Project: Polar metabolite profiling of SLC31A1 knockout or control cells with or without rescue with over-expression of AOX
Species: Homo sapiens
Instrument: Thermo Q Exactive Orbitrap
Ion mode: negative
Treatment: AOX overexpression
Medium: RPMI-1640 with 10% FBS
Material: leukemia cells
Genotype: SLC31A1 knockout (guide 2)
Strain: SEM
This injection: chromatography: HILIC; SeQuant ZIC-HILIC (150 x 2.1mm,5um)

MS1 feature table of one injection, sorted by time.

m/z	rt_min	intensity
129.056	10.74	1.7e5
445.063	10.74	1.6e5
135.056	10.74	1.5e5
185.082	10.74	1.4e5
229.036	10.74	1.3e5
161.036	10.74	1.0e5
439.073	10.74	1.0e5
263.977	10.74	9.2e4
172.025	10.74	8.9e4
154.994	10.74	8.5e4
241.218	10.74	7.1e4
363.069	10.76	4.2e5
378.037	10.77	1.0e6
351.038	10.77	7.7e5
362.042	10.77	6.2e5
527.958	10.77	3.3e5
197.996	10.77	2.3e5
291.036	10.77	2.2e5
154.004	10.77	2.0e5
317.052	10.77	1.9e5
439.090	10.77	1.7e5
176.020	10.77	1.7e5
187.025	10.77	1.1e5
251.041	10.77	1.1e5
135.046	10.77	1.1e5
150.002	10.77	9.6e4
168.013	10.77	9.4e4
157.015	10.77	8.9e4
206.936	10.77	8.1e4
230.987	10.77	7.9e4
535.038	10.77	7.7e4
223.046	10.77	7.3e4
439.094	10.79	9.6e4
505.989	10.79	1.3e6
135.025	10.79	1.0e6
153.019	10.79	1.7e5
104.035	10.79	1.5e5
189.021	10.79	1.4e5
527.069	10.79	1.1e5
171.067	10.79	1.1e5
621.117	10.79	9.8e4
208.047	10.79	9.1e4
365.044	10.79	8.9e4
163.004	10.79	8.8e4
282.522	10.79	8.1e4
127.040	10.79	7.9e4
438.095	10.79	7.4e4
135.073	10.82	4.3e5
263.475	10.82	2.6e5
323.029	10.82	2.3e5
317.016	10.82	2.0e5
249.026	10.82	1.7e5
633.002	10.82	1.5e5
198.061	10.82	9.0e4
168.984	10.82	7.3e4
500.972	10.82	6.9e4
88.988	10.84	9.7e5
135.025	10.84	7.1e5
134.988	10.84	3.7e5
78.959	10.84	3.3e5
379.069	10.84	2.5e5
148.033	10.84	1.1e5
611.021	10.84	1.0e5
187.098	10.84	9.9e4
466.091	10.84	9.1e4
333.061	10.84	7.3e4
380.065	10.87	1.0e6
135.025	10.87	5.9e5
146.025	10.87	1.4e5
234.062	10.87	9.8e4
355.053	10.87	9.7e4
142.051	10.87	9.4e4
140.035	10.87	9.1e4
116.983	10.87	9.1e4
102.020	10.87	8.4e4
153.946	10.87	8.2e4
254.991	10.89	1.3e5
87.009	10.89	8.8e5
309.047	10.89	8.6e5
461.058	10.89	4.9e5
335.074	10.89	2.0e5
120.999	10.89	9.1e4
84.009	10.89	8.5e4
275.013	10.89	8.0e4
257.982	10.92	2.6e5
197.977	10.92	2.1e5
391.033	10.92	1.7e5
175.036	10.92	1.4e5
130.015	10.92	9.4e4
602.990	10.92	8.2e4
509.060	10.92	7.6e4
259.985	10.92	7.3e4
477.070	10.94	2.1e5
289.116	10.94	9.1e4
268.039	10.94	7.2e4
88.988	10.95	9.5e5
362.051	10.95	7.0e5
275.041	10.95	6.7e5
417.068	10.95	1.5e5
329.052	10.95	1.4e5
132.030	10.95	1.4e5
424.055	10.95	1.1e5
154.048	10.95	8.9e4
241.012	10.97	3.4e5
451.074	10.97	8.9e5
299.041	10.97	2.2e5
570.075	10.97	1.6e5
257.031	10.97	1.1e5
319.068	10.97	9.0e4
135.013	10.97	7.7e4
201.052	10.97	7.6e4
168.984	10.97	7.1e4
319.044	10.99	3.0e5
449.035	10.99	7.2e4
179.020	11.00	9.8e4
166.055	11.00	8.2e4
153.947	11.00	7.8e4
519.100	11.00	7.0e4
89.024	11.02	1.4e6
263.041	11.02	3.4e5
357.047	11.02	2.2e5
557.082	11.02	2.1e5
169.014	11.02	1.4e5
237.025	11.02	1.1e5
259.023	11.02	1.1e5
101.061	11.02	9.2e4
157.051	11.02	8.5e4
313.021	11.02	8.5e4
571.079	11.02	7.0e4
72.993	11.05	3.3e5
197.996	11.05	2.5e5
505.085	11.05	2.4e5
129.031	11.05	1.3e5
304.997	11.05	1.1e5
135.039	11.05	1.1e5
181.992	11.05	1.0e5
539.126	11.05	1.0e5
453.034	11.05	9.1e4
555.067	11.05	8.6e4
394.069	11.05	8.2e4
201.004	11.05	7.7e4
460.901	11.05	7.4e4
88.988	11.07	1.1e6
452.077	11.07	1.6e5
206.031	11.07	1.3e5
197.913	11.07	1.0e5
153.020	11.07	7.1e4
246.991	11.10	5.7e5
108.004	11.10	4.2e5
303.084	11.10	2.7e5
197.977	11.10	2.3e5
368.978	11.10	1.4e5
285.073	11.10	1.3e5
337.023	11.10	1.2e5
159.030	11.10	9.6e4
262.026	11.10	9.3e4
127.040	11.10	8.9e4
295.031	11.10	8.5e4
161.026	11.10	8.5e4
114.056	11.10	8.1e4
404.028	11.10	7.7e4
144.031	11.10	7.3e4
334.011	11.12	1.5e6
343.032	11.12	5.1e5
184.986	11.12	4.4e5
263.022	11.12	3.5e5
72.993	11.12	3.5e5
479.105	11.12	2.1e5
365.018	11.12	2.0e5
245.994	11.12	1.5e5
119.035	11.12	1.2e5
290.021	11.12	1.1e5
150.002	11.12	9.6e4
139.004	11.12	9.5e4
468.067	11.12	9.3e4
239.004	11.12	8.8e4
99.020	11.12	8.6e4
154.088	11.12	8.2e4
525.054	11.12	8.1e4
138.986	11.12	7.8e4
280.961	11.12	7.3e4
139.994	11.12	7.3e4
413.095	11.12	6.8e4
319.012	11.12	6.8e4
149.009	11.15	8.2e5
291.017	11.15	3.6e5
235.046	11.15	2.2e5
395.065	11.15	2.1e5
134.989	11.15	1.9e5
78.959	11.15	1.7e5
435.115	11.15	1.2e5
419.085	11.15	8.7e4
303.017	11.15	6.8e4
335.062	11.18	2.0e5
610.037	11.18	1.3e5
177.041	11.18	9.5e4
336.058	11.18	8.4e4
185.119	11.18	8.1e4
128.035	11.20	1.0e6
99.009	11.20	9.9e5
221.031	11.20	9.7e4
485.097	11.20	6.9e4
257.982	11.22	2.4e5
135.036	11.23	3.3e5
265.057	11.23	3.0e5
249.062	11.23	1.4e5
156.996	11.23	1.1e5
87.009	11.25	8.4e5
426.070	11.25	4.4e5
197.996	11.25	2.8e5
335.074	11.25	1.7e5
168.981	11.25	1.6e5
166.015	11.25	1.5e5
229.959	11.25	1.3e5
523.074	11.25	1.2e5
482.048	11.25	1.1e5
100.986	11.25	1.1e5
172.958	11.25	1.1e5
541.086	11.25	9.0e4
441.090	11.25	8.6e4
102.020	11.25	7.6e4
223.026	11.25	7.3e4
231.032	11.25	6.8e4
365.037	11.27	2.9e5
285.026	11.28	8.9e5
483.044	11.28	4.1e5
103.004	11.28	3.1e5
291.053	11.28	2.3e5
495.044	11.28	1.7e5
395.027	11.28	1.6e5
286.920	11.28	1.5e5
127.999	11.28	1.5e5
439.054	11.28	1.2e5
154.048	11.28	9.4e4
440.075	11.28	8.3e4
166.044	11.30	1.1e6
424.043	11.30	6.3e5
193.036	11.30	4.4e5
337.023	11.30	3.4e5
441.070	11.30	2.7e5
154.997	11.30	1.5e5
371.539	11.30	1.4e5
120.999	11.30	9.2e4
493.085	11.30	8.4e4
112.004	11.30	8.3e4
643.120	11.30	7.9e4
100.988	11.33	6.4e5
439.034	11.33	2.4e5
171.067	11.33	1.1e5
497.060	11.33	8.9e4
149.046	11.33	8.1e4
185.119	11.33	7.3e4
164.036	11.33	7.1e4
233.155	11.33	7.0e4
485.060	11.35	3.1e5
381.079	11.35	8.8e4
353.054	11.35	6.9e4
245.031	11.35	2.7e5
211.035	11.35	2.7e5
443.014	11.35	1.6e5
126.020	11.35	1.6e5
744.088	11.35	1.4e5
241.036	11.35	1.2e5
499.055	11.35	7.7e4
273.062	11.35	7.7e4
283.067	11.35	7.4e4
259.023	11.35	7.0e4
128.035	11.38	1.0e6
87.009	11.38	1.0e6
426.042	11.38	3.7e5
301.021	11.38	3.1e5
417.053	11.38	1.9e5
399.058	11.38	1.2e5
179.020	11.38	1.1e5
336.026	11.38	1.0e5
164.984	11.38	1.0e5
165.032	11.38	8.6e4
484.063	11.38	7.8e4
260.010	11.38	7.3e4
196.025	11.38	7.1e4
381.049	11.40	1.3e6
304.996	11.40	8.1e5
426.061	11.40	3.8e5
380.052	11.40	3.5e5
304.000	11.40	2.2e5
383.066	11.40	7.7e4
257.982	11.41	5.3e5
88.985	11.41	4.3e5
233.011	11.41	2.6e5
89.010	11.41	2.4e5
362.085	11.41	2.3e5
336.058	11.41	2.1e5
295.068	11.41	2.0e5
156.001	11.41	1.6e5
148.033	11.41	1.4e5
139.004	11.41	1.3e5
254.991	11.41	1.0e5
138.986	11.41	1.0e5
137.036	11.41	8.9e4
153.020	11.41	8.5e4
262.026	11.41	8.1e4
419.068	11.41	8.0e4
306.016	11.43	1.4e6
409.100	11.43	1.4e6
298.917	11.43	9.2e5
426.058	11.43	7.1e5
441.050	11.43	4.9e5
263.022	11.43	3.5e5
128.968	11.43	3.2e5
322.971	11.43	3.0e5
467.085	11.43	2.2e5
365.018	11.43	2.1e5
245.011	11.43	2.0e5
154.003	11.43	1.8e5
161.027	11.43	1.6e5
221.939	11.43	1.6e5
375.058	11.43	1.4e5
408.059	11.43	1.4e5
204.980	11.43	1.3e5
418.960	11.43	1.3e5
165.097	11.43	1.1e5
461.095	11.43	1.0e5
209.039	11.43	8.8e4
397.043	11.43	8.4e4
320.995	11.43	7.9e4
486.063	11.43	7.2e4
340.983	11.45	2.5e5
290.948	11.45	2.1e5
148.955	11.46	1.4e6
215.056	11.46	3.1e5
321.009	11.46	2.4e5
89.011	11.46	2.2e5
110.970	11.46	2.1e5
132.995	11.46	2.1e5
165.033	11.46	2.0e5
235.027	11.46	2.0e5
338.967	11.46	1.3e5
200.953	11.46	1.1e5
190.036	11.46	1.1e5
135.945	11.46	1.0e5
185.112	11.46	9.9e4
336.026	11.46	9.4e4
410.991	11.46	8.9e4
201.052	11.46	7.7e4
261.006	11.48	1.7e5
364.053	11.48	3.5e5
155.035	11.48	1.8e5
305.063	11.48	1.7e5
201.041	11.48	1.5e5
251.078	11.48	1.2e5
222.944	11.48	9.4e4
273.006	11.48	8.6e4
186.965	11.51	1.2e5
86.025	11.51	1.1e5
292.068	11.51	9.6e4
185.119	11.51	7.7e4
174.041	11.51	7.6e4
403.015	11.51	7.3e4
88.966	11.53	2.4e5
200.966	11.53	1.7e5
277.018	11.53	1.3e5
166.975	11.53	1.2e5
153.946	11.53	1.1e5
281.015	11.53	7.7e4
203.020	11.56	1.1e6
204.999	11.56	8.5e5
409.044	11.56	8.4e5
335.063	11.56	4.8e5
108.004	11.56	3.7e5
88.991	11.56	3.0e5
408.047	11.56	2.3e5
153.990	11.56	2.1e5
265.020	11.56	1.9e5
235.010	11.56	1.5e5
357.047	11.56	1.3e5
269.015	11.56	1.1e5
257.982	11.56	1.0e5
172.025	11.56	6.9e4
210.973	11.58	2.2e5
471.100	11.58	1.5e5
187.025	11.58	1.5e5
588.077	11.58	1.4e5
231.051	11.58	1.2e5
165.048	11.58	1.2e5
185.082	11.58	9.5e4
441.070	11.58	7.2e4
617.157	11.61	3.2e5
231.015	11.61	2.9e5
391.033	11.61	2.4e5
611.151	11.61	1.6e5
170.995	11.61	8.1e4
127.040	11.61	7.8e4
225.538	11.61	7.3e4
390.037	11.61	7.2e4
425.095	11.63	4.6e5
272.041	11.63	8.4e4
363.094	11.63	2.3e5
288.950	11.63	1.5e5
143.035	11.63	1.4e5
138.002	11.63	1.2e5
